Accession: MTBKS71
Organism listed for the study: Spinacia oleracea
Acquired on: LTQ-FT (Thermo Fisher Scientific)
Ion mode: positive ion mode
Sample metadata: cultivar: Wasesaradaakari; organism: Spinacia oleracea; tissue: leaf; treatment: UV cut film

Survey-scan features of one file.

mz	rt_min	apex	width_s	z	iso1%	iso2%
460.702	26.00	2.6e4	10	-	-	-
921.384	26.00	2.6e4	9	-	-	-
537.095	26.00	2.3e4	7	1	33	-
1382.044	26.00	2.3e4	10	-	-	-
368.562	26.00	2.0e4	12	-	-	-
179.043	26.00	1.5e4	10	-	-	-
345.526	26.00	1.4e4	12	-	-	-
179.041	26.00	1.4e4	9	-	-	-
357.760	26.00	1.3e4	7	-	-	-
325.204	26.00	1.3e4	12	-	-	-
327.692	26.00	1.0e4	12	-	-	-
886.236	26.00	9.6e3	12	-	-	-
537.162	26.00	8.0e3	7	-	-	-
1078.477	26.03	2.3e4	12	2	82	-
394.890	26.03	2.2e4	10	-	-	-
1012.614	26.03	1.2e4	7	-	-	-
345.531	26.03	1.0e4	10	-	-	-
552.853	26.06	2.1e4	27	-	-	-
425.273	26.06	1.6e4	25	-	-	-
588.260	26.06	1.5e4	10	-	-	-
789.782	26.09	2.0e4	24	-	-	-
394.902	26.09	1.5e4	12	-	-	-
309.998	26.09	1.2e4	34	-	-	-
693.278	26.14	1.4e4	15	1	40	-
809.397	26.19	2.0e4	21	-	-	-
595.131	26.19	1.4e4	7	-	-	-
1382.065	26.19	1.4e4	40	-	-	-
1105.661	26.19	1.2e4	14	-	-	-
304.640	26.19	1.0e4	76	-	-	-
350.117	26.22	2.8e4	14	-	-	-
308.001	26.22	1.4e4	21	-	-	-
381.036	26.22	1.0e4	59	-	-	-
236.184	26.25	2.4e4	7	-	-	-
266.233	26.25	8.4e3	29	-	-	-
691.027	26.28	1.3e4	14	-	-	-
552.828	26.28	9.8e3	16	-	-	-
502.573	26.28	8.4e3	14	-	-	-
541.282	26.34	1.6e4	26	-	-	-
551.353	26.34	1.3e4	119	2	76	-
308.001	26.34	1.2e4	15	-	-	-
1139.656	26.37	2.1e4	59	1	68	-
188.019	26.37	8.1e3	108	-	-	-
376.033	26.37	8.0e3	99	-	-	-
1344.483	26.41	1.3e4	7	-	-	-
1008.364	26.41	1.1e4	7	2	152	-
269.801	26.44	8.5e3	66	-	-	-
539.603	26.44	8.5e3	49	1	45	-
266.233	26.44	8.4e3	20	-	-	-
309.998	26.47	1.3e4	28	-	-	-
612.210	26.47	1.0e4	142	-	-	-
614.291	26.50	2.2e4	50	-	-	-
1105.700	26.50	1.2e4	46	-	-	-
551.855	26.50	9.6e3	17	-	-	-
502.598	26.53	1.4e4	13	-	-	-
368.574	26.53	8.3e3	21	-	-	-
359.734	26.53	8.0e3	37	-	-	-
691.062	26.56	2.2e4	17	-	-	-
552.849	26.56	1.8e4	26	-	-	-
765.299	26.59	2.3e4	7	-	-	-
394.244	26.59	1.6e4	7	-	-	-
425.282	26.59	1.2e4	13	-	-	-
614.282	26.62	2.3e4	19	-	-	-
1265.583	26.62	1.8e4	7	1	50	-
691.086	26.65	1.5e4	22	-	-	-
394.915	26.65	9.8e3	6	-	-	-
921.441	26.65	8.4e3	13	-	-	-
691.075	26.68	2.1e4	38	-	-	-
552.868	26.68	1.7e4	24	-	-	-
789.802	26.68	1.6e4	8	-	-	-
394.909	26.68	1.2e4	30	-	-	-
502.608	26.68	1.2e4	19	-	-	-
1382.109	26.68	1.2e4	19	-	-	-
425.282	26.68	1.2e4	33	-	-	-
368.581	26.68	9.3e3	22	-	-	-
677.354	26.72	1.4e4	8	-	-	-
810.683	26.72	1.2e4	13	-	-	-
609.146	26.75	2.8e4	8	-	-	-
469.354	26.75	1.8e4	74	-	-	-
614.260	26.78	2.4e4	13	-	-	-
691.038	26.78	2.2e4	11	-	-	-
552.834	26.78	1.8e4	9	-	-	-
502.576	26.78	1.4e4	9	-	-	-
460.698	26.78	1.4e4	8	-	-	-
763.284	26.78	1.2e4	11	-	-	-
926.493	26.78	1.0e4	13	-	-	-
249.206	26.78	9.0e3	13	-	-	-
539.598	26.78	8.1e3	64	-	-	-
308.001	26.81	1.4e4	26	-	-	-
381.036	26.81	1.3e4	84	-	-	-
394.889	26.81	1.2e4	11	-	-	-
368.563	26.81	8.7e3	39	-	-	-
541.282	26.87	1.8e4	49	-	-	-
502.600	26.87	1.0e4	29	-	-	-
470.358	26.87	8.5e3	40	-	-	-
1023.127	26.91	1.9e4	8	-	-	-
394.903	26.91	1.1e4	21	-	-	-
523.109	26.91	8.2e3	44	-	-	-
309.998	26.93	1.3e4	31	-	-	-
1263.567	26.93	1.1e4	14	1	38	-
1119.525	26.97	1.2e4	14	1	65	-
609.146	27.03	2.7e4	10	-	-	-
574.281	27.03	1.0e4	8	-	-	-
653.136	27.07	2.8e4	10	-	-	-
552.859	27.10	1.5e4	33	-	-	-
1382.088	27.10	1.3e4	27	-	-	-
1283.586	27.10	9.0e3	8	-	-	-
1133.542	27.13	2.1e4	10	1	67	-
807.346	27.13	1.7e4	10	-	-	-
823.341	27.13	9.7e3	10	-	-	-
539.586	27.13	8.0e3	65	-	-	-
236.184	27.16	2.6e4	12	-	-	-
308.001	27.16	1.4e4	26	-	-	-
691.039	27.19	1.6e4	20	-	-	-
921.387	27.19	1.3e4	20	-	-	-
789.755	27.19	1.3e4	22	-	-	-
394.887	27.19	1.1e4	30	-	-	-
1365.602	27.19	8.3e3	12	1	66	-
359.737	27.19	8.1e3	35	-	-	-
266.233	27.23	1.1e4	27	-	-	-
691.048	27.29	2.0e4	10	-	-	-
616.291	27.29	1.8e4	10	-	-	-
425.268	27.29	1.3e4	34	-	-	-
460.708	27.29	1.3e4	28	-	-	-
661.359	27.29	1.3e4	21	-	-	-
394.891	27.29	1.3e4	12	-	-	-
502.588	27.29	1.3e4	12	-	-	-
1301.594	27.29	1.2e4	12	2	143	-
828.440	27.29	1.1e4	12	-	-	-
368.566	27.29	9.3e3	19	-	-	-
789.768	27.33	1.9e4	8	-	-	-
614.261	27.33	1.7e4	20	-	-	-
1382.055	27.33	1.5e4	20	-	-	-
1105.657	27.33	1.4e4	10	-	-	-
552.837	27.33	1.4e4	22	-	-	-
996.483	27.33	1.3e4	8	-	-	-
425.262	27.33	1.2e4	22	-	-	-
1221.559	27.33	1.2e4	10	-	-	-
460.701	27.33	1.1e4	22	-	-	-
1376.129	27.33	1.0e4	8	-	-	-
935.285	27.33	8.5e3	12	-	-	-
649.396	27.33	8.2e3	17	-	-	-
249.206	27.37	1.1e4	28	-	-	-
932.210	27.40	2.7e4	19	1	44	-
614.274	27.40	2.2e4	19	-	-	-
691.058	27.40	2.1e4	21	-	-	-
552.848	27.40	1.8e4	19	-	-	-
789.778	27.40	1.7e4	8	-	-	-
541.281	27.40	1.4e4	28	3	56	-
502.593	27.40	1.4e4	33	-	-	-
425.273	27.40	1.2e4	51	-	-	-
551.855	27.40	1.1e4	32	-	-	-
610.212	27.40	1.1e4	146	-	-	-
368.570	27.40	9.1e3	42	-	-	-
382.029	27.40	8.9e3	38	-	-	-
933.070	27.43	2.7e4	14	-	-	-
1087.577	27.43	1.7e4	15	3	152	-
1087.409	27.43	1.4e4	19	3	248	-
308.001	27.43	1.2e4	17	-	-	-
350.117	27.47	2.6e4	17	-	-	-
1236.075	27.47	1.5e4	10	-	-	-
1108.859	27.47	9.2e3	10	-	-	-
789.408	27.47	9.0e3	17	-	-	-
378.030	27.47	8.5e3	35	-	-	-
816.057	27.50	9.8e3	24	-	-	-
1123.682	27.54	2.0e4	18	-	-	-
266.233	27.54	9.0e3	24	-	-	-
691.067	27.57	2.5e4	14	-	-	-
614.285	27.57	2.3e4	20	-	-	-
260.546	27.57	2.0e4	5	-	-	-
552.858	27.57	1.9e4	20	-	-	-
394.903	27.57	1.6e4	23	-	-	-
502.600	27.57	1.3e4	20	-	-	-
932.064	27.57	1.2e4	13	-	-	-
460.718	27.57	1.2e4	18	-	-	-
368.577	27.57	1.0e4	18	-	-	-
921.409	27.60	1.4e4	27	-	-	-
394.899	27.60	1.1e4	19	-	-	-
382.030	27.60	8.6e3	63	-	-	-
1129.371	27.63	2.7e4	20	1	71	28
394.909	27.63	2.4e4	19	-	-	-
521.065	27.63	2.2e4	10	1	22	-
921.438	27.63	2.2e4	10	-	-	-
460.725	27.63	2.1e4	19	-	-	-
1070.959	27.63	1.5e4	17	-	-	-
368.583	27.63	1.3e4	21	-	-	-
541.282	27.63	1.1e4	16	-	-	-
345.548	27.63	1.0e4	22	-	-	-
789.807	27.65	2.7e4	8	-	-	-
614.302	27.65	2.6e4	26	-	-	-
521.101	27.65	2.1e4	12	1	26	-
425.288	27.65	1.9e4	17	-	-	-
308.001	27.65	1.4e4	12	-	-	-
460.728	27.65	1.3e4	24	-	-	-
394.913	27.65	1.3e4	13	-	-	-
425.294	27.65	1.2e4	23	-	-	-
552.867	27.68	2.9e4	13	-	-	-
520.587	27.68	2.2e4	10	-	-	-
502.607	27.68	2.2e4	15	-	-	-
345.061	27.68	1.6e4	8	-	-	-
261.048	27.68	1.6e4	10	-	-	-
